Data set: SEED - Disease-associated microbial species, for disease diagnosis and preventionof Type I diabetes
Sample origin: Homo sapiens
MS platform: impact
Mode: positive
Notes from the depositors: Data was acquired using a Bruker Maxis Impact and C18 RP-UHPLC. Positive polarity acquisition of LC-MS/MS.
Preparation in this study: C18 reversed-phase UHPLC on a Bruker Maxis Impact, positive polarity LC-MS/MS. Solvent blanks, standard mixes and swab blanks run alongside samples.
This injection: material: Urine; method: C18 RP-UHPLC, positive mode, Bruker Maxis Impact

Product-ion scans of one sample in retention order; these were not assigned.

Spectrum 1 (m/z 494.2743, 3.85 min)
89.061 (95), 133.088 (69), 144.078 (28), 166.092 (21), 167.072 (14), 174.076 (11), 177.115 (33), 180.103 (20), 184.074 (15), 188.104 (11), 196.088 (14), 206.083 (11), 214.146 (17), 221.141 (22), 233.074 (15), 240.111 (10), 251.084 (23), 262.130 (11), 267.158 (17), 277.102 (22), 281.177 (15), 283.164 (11), 311.083 (13), 321.125 (10), 337.106 (20), 469.216 (11), 475.270 (13), 491.264 (187), 491.769 (73), 492.265 (74), 492.770 (22), 494.276 (999)

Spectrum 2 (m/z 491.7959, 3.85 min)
89.061 (704), 102.068 (155), 133.087 (999), 144.076 (267), 166.084 (199), 177.115 (713), 180.105 (223), 181.051 (145), 184.077 (191), 196.135 (186), 214.148 (279), 233.082 (211), 251.082 (182), 267.161 (175), 277.100 (293), 279.167 (210), 281.175 (262), 283.157 (191), 284.152 (177), 303.143 (800), 304.149 (173), 311.082 (204), 331.176 (187), 333.065 (290), 337.104 (229), 349.191 (152), 385.052 (270), 469.249 (190), 472.347 (238), 474.355 (177), 489.220 (345), 489.267 (969), 490.207 (178), 490.279 (381)

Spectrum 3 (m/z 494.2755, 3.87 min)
89.060 (15), 128.071 (113), 133.089 (27), 140.112 (11), 153.092 (11), 156.104 (11), 162.094 (10), 177.115 (11), 180.100 (12), 184.080 (11), 206.083 (11), 221.079 (11), 233.082 (16), 271.179 (11), 281.230 (12), 299.239 (26), 311.082 (18), 333.066 (11), 337.101 (12), 385.054 (13), 396.327 (22), 474.362 (999), 475.275 (23), 475.366 (260), 476.368 (40), 491.273 (44), 492.270 (31), 494.279 (105)

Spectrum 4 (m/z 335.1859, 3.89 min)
105.035 (14), 123.045 (10), 131.087 (10), 134.095 (9), 137.063 (9), 149.061 (31), 149.103 (13), 150.064 (31), 151.041 (11), 166.085 (8), 177.051 (7), 179.005 (8), 180.102 (9), 181.053 (19), 185.086 (7), 188.082 (7), 194.088 (8), 197.015 (15), 199.002 (7), 210.113 (9), 215.023 (14), 229.131 (8), 235.097 (8), 241.091 (8), 243.110 (8), 255.115 (14), 257.131 (13), 273.194 (7), 285.125 (14), 294.923 (17), 315.057 (10), 317.185 (12), 333.066 (19), 333.132 (9), 333.172 (39), 335.186 (999)

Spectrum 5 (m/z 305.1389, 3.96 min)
81.069 (44), 115.055 (41), 123.047 (50), 124.077 (66), 133.099 (65), 134.062 (42), 134.093 (77), 137.061 (74), 153.026 (42), 174.100 (60), 177.043 (43), 178.088 (55), 180.104 (235), 195.033 (42), 197.015 (47), 201.088 (47), 203.065 (72), 215.025 (150), 219.053 (44), 223.067 (64), 241.077 (123), 243.111 (56), 245.071 (43), 247.093 (85), 258.113 (42), 259.086 (231), 263.078 (67), 277.098 (170), 287.175 (71), 287.221 (54), 289.215 (45), 290.212 (104), 303.123 (52), 303.167 (74), 303.212 (61), 305.140 (999)

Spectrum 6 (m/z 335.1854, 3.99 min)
93.071 (26), 105.035 (109), 105.070 (50), 123.084 (29), 134.096 (50), 135.076 (26), 136.080 (29), 137.095 (30), 145.100 (25), 147.081 (29), 149.061 (196), 150.066 (125), 151.069 (28), 152.113 (29), 163.114 (33), 179.002 (31), 180.106 (30), 181.053 (31), 191.125 (30), 197.015 (38), 210.116 (55), 215.022 (32), 247.089 (56), 259.088 (37), 261.103 (26), 277.100 (44), 277.147 (27), 302.163 (35), 317.189 (37), 317.223 (30), 319.196 (31), 319.246 (37), 333.133 (35), 333.173 (160), 333.211 (49), 335.186 (999)

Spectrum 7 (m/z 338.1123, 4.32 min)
105.037 (38), 105.073 (30), 134.097 (29), 135.081 (31), 137.063 (26), 149.100 (35), 167.073 (82), 175.111 (31), 176.071 (44), 180.101 (33), 197.014 (29), 205.137 (26), 215.027 (27), 215.060 (24), 229.123 (26), 231.059 (28), 245.065 (29), 247.089 (27), 255.087 (29), 258.967 (42), 263.079 (26), 271.090 (41), 273.104 (67), 285.084 (26), 289.099 (38), 291.113 (83), 294.918 (28), 318.177 (30), 319.243 (33), 320.228 (35), 321.256 (39), 335.186 (475), 336.117 (34), 336.190 (999), 336.259 (162), 338.113 (180)

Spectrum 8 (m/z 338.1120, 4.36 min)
95.086 (96), 105.071 (143), 107.050 (65), 137.063 (104), 162.131 (83), 165.094 (81), 167.072 (362), 173.139 (81), 179.001 (83), 180.106 (73), 181.053 (96), 195.103 (71), 197.015 (119), 201.055 (75), 215.026 (99), 217.078 (73), 219.151 (82), 243.096 (112), 249.055 (70), 255.097 (317), 258.967 (96), 273.105 (672), 274.106 (73), 279.164 (79), 291.114 (731), 292.117 (78), 297.138 (75), 303.251 (98), 306.108 (80), 306.209 (66), 318.245 (97), 321.259 (132), 335.188 (530), 336.191 (999), 336.255 (167), 338.112 (458)

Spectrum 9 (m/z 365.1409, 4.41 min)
85.071 (66), 105.036 (76), 107.085 (68), 111.080 (82), 123.081 (86), 125.065 (69), 135.082 (100), 147.079 (62), 149.064 (66), 157.098 (69), 159.115 (78), 161.101 (67), 163.114 (85), 165.091 (90), 168.106 (74), 177.145 (80), 179.102 (64), 180.103 (69), 183.123 (70), 193.136 (80), 197.016 (79), 211.151 (110), 215.026 (175), 231.096 (67), 243.098 (67), 259.090 (70), 289.141 (73), 307.187 (96), 330.211 (68), 347.192 (82), 349.199 (111), 362.273 (106), 363.188 (356), 363.218 (529), 363.280 (80), 365.142 (999)

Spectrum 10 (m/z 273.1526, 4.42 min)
91.056 (132), 93.069 (122), 95.088 (142), 105.034 (133), 105.069 (168), 107.051 (154), 107.086 (194), 119.086 (108), 131.086 (107), 133.102 (127), 145.104 (131), 163.115 (155), 182.096 (143), 189.054 (131), 195.084 (160), 196.114 (176), 197.049 (113), 197.084 (263), 197.137 (130), 198.094 (413), 199.075 (117), 199.100 (742), 208.110 (104), 212.109 (999), 213.114 (325), 223.120 (113), 226.119 (144), 227.064 (185), 233.079 (103), 234.955 (540), 245.072 (132), 252.965 (291), 254.119 (224), 257.109 (998), 258.109 (249), 271.064 (162)

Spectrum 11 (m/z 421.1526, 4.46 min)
81.073 (16), 93.070 (15), 95.087 (26), 97.104 (13), 105.072 (12), 107.086 (17), 109.067 (12), 109.103 (14), 121.099 (12), 125.097 (17), 135.084 (13), 145.099 (17), 149.060 (13), 149.133 (24), 159.120 (22), 180.103 (26), 195.142 (13), 229.074 (15), 229.146 (22), 261.116 (27), 269.180 (54), 272.131 (20), 277.218 (21), 303.118 (14), 305.143 (15), 333.099 (17), 335.189 (21), 367.188 (12), 369.250 (12), 387.215 (13), 401.195 (14), 403.257 (15), 418.251 (25), 419.210 (149), 419.245 (322), 421.151 (999)

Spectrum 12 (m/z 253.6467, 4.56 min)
81.069 (48), 95.050 (75), 95.086 (58), 105.034 (999), 105.072 (140), 106.037 (52), 107.087 (45), 119.087 (61), 129.041 (49), 131.003 (43), 131.085 (44), 149.057 (43), 160.993 (57), 163.077 (341), 167.035 (50), 167.073 (62), 171.032 (52), 172.081 (52), 177.029 (58), 189.045 (86), 191.027 (48), 193.042 (55), 197.017 (79), 197.051 (49), 199.030 (54), 199.068 (57), 213.086 (43), 215.024 (70), 217.078 (84), 219.024 (48), 224.132 (86), 234.956 (94), 241.078 (61), 243.054 (49), 245.075 (89), 249.098 (51)
